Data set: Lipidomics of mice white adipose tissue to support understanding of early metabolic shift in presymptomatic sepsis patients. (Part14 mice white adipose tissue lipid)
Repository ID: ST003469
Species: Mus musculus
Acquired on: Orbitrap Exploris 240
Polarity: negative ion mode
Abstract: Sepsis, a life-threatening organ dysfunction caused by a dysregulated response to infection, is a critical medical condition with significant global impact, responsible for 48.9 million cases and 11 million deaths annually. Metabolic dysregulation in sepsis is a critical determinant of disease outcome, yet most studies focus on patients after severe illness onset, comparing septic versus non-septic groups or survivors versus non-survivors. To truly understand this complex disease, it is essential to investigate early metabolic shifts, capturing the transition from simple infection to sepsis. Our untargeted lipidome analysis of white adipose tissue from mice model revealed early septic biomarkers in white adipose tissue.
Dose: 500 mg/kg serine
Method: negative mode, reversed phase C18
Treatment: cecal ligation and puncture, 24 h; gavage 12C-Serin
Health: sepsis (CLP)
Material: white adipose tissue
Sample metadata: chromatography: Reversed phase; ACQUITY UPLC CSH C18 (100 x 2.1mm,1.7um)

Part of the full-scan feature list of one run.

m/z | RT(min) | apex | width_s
421.226 | 4.06 | 2.8e5 | 4
468.186 | 4.06 | 2.6e5 | 3
229.921 | 4.06 | 2.6e5 | 34
402.163 | 4.06 | 2.3e5 | 5
442.110 | 4.06 | 1.6e5 | 4
231.917 | 4.06 | 1.5e5 | 36
283.264 | 4.06 | 1.5e5 | 5
464.163 | 4.06 | 1.5e5 | 3
491.359 | 4.06 | 1.4e5 | 3
445.238 | 4.06 | 1.4e5 | 4
711.148 | 4.06 | 1.4e5 | 5
685.151 | 4.07 | 8.2e5 | 5
235.926 | 4.07 | 4.4e5 | 58
221.889 | 4.07 | 3.3e5 | 7
504.116 | 4.07 | 2.2e5 | 5
495.221 | 4.07 | 1.5e5 | 5
474.192 | 4.07 | 1.5e5 | 5
203.074 | 4.07 | 1.2e5 | 4
785.068 | 4.09 | 5.5e5 | 7
774.039 | 4.10 | 5.5e5 | 7
731.155 | 4.10 | 3.6e5 | 4
755.115 | 4.10 | 3.2e5 | 7
732.154 | 4.10 | 3.0e5 | 4
221.025 | 4.10 | 2.6e5 | 39
733.153 | 4.10 | 2.5e5 | 5
225.897 | 4.10 | 2.1e5 | 36
658.158 | 4.10 | 1.8e5 | 7
645.131 | 4.11 | 1.4e5 | 12
947.181 | 4.11 | 1.3e5 | 5
922.078 | 4.12 | 2.0e5 | 4
923.077 | 4.12 | 1.9e5 | 5
924.075 | 4.13 | 1.9e5 | 5
297.047 | 4.14 | 1.1e6 | 4
655.159 | 4.14 | 1.0e6 | 8
510.197 | 4.14 | 7.1e5 | 4
546.174 | 4.14 | 6.8e5 | 4
431.033 | 4.14 | 6.7e5 | 4
470.121 | 4.14 | 4.4e5 | 4
521.082 | 4.14 | 4.1e5 | 4
593.122 | 4.14 | 3.4e5 | 4
719.149 | 4.14 | 3.3e5 | 5
224.027 | 4.14 | 3.0e5 | 4
445.085 | 4.14 | 2.1e5 | 9
371.066 | 4.14 | 2.1e5 | 4
550.168 | 4.14 | 2.0e5 | 5
803.143 | 4.14 | 1.9e5 | 6
225.025 | 4.14 | 1.9e5 | 5
816.074 | 4.14 | 1.8e5 | 5
520.225 | 4.14 | 1.5e5 | 3
299.044 | 4.14 | 1.4e5 | 5
474.115 | 4.14 | 1.3e5 | 4
797.166 | 4.14 | 1.3e5 | 3
868.049 | 4.14 | 1.2e5 | 4
461.116 | 4.15 | 2.7e5 | 9
298.047 | 4.15 | 2.1e5 | 4
669.119 | 4.15 | 1.8e5 | 4
723.146 | 4.15 | 1.7e5 | 3
745.117 | 4.16 | 6.3e5 | 4
655.068 | 4.16 | 2.0e5 | 4
731.177 | 4.16 | 1.6e5 | 5
844.035 | 4.17 | 2.3e5 | 4
667.194 | 4.17 | 1.9e5 | 4
859.111 | 4.17 | 1.8e5 | 3
781.092 | 4.17 | 1.4e5 | 5
798.034 | 4.17 | 1.3e5 | 5
768.109 | 4.18 | 8.2e5 | 4
762.072 | 4.18 | 4.6e5 | 4
711.161 | 4.18 | 2.9e5 | 4
772.134 | 4.18 | 2.6e5 | 4
754.039 | 4.18 | 2.6e5 | 3
756.082 | 4.18 | 2.3e5 | 5
834.004 | 4.18 | 1.8e5 | 5
782.161 | 4.18 | 1.4e5 | 4
1301.293 | 4.18 | 1.3e5 | 3
738.023 | 4.20 | 9.8e5 | 4
744.048 | 4.20 | 4.8e5 | 7
1290.262 | 4.20 | 2.5e5 | 3
771.058 | 4.20 | 2.2e5 | 4
803.104 | 4.21 | 3.5e5 | 3
736.016 | 4.22 | 3.1e5 | 7
734.018 | 4.22 | 2.8e5 | 7
768.294 | 4.27 | 3.6e5 | 5
717.297 | 4.27 | 1.5e5 | 5
808.037 | 4.28 | 1.1e6 | 5
297.047 | 4.28 | 2.7e5 | 5
846.010 | 4.28 | 1.6e5 | 4
719.149 | 4.28 | 1.2e5 | 5
799.141 | 4.29 | 1.1e6 | 5
828.094 | 4.29 | 4.0e5 | 5
834.005 | 4.33 | 4.7e5 | 5
815.082 | 4.33 | 1.9e5 | 5
844.036 | 4.34 | 2.4e5 | 4
878.140 | 4.36 | 1.6e5 | 4
798.127 | 4.37 | 3.3e5 | 8
965.992 | 4.37 | 1.3e5 | 7
975.024 | 4.37 | 1.2e5 | 7
789.144 | 4.38 | 4.8e5 | 8
938.090 | 4.38 | 3.3e5 | 8
941.088 | 4.38 | 1.8e5 | 7
365.884 | 4.38 | 1.6e5 | 57
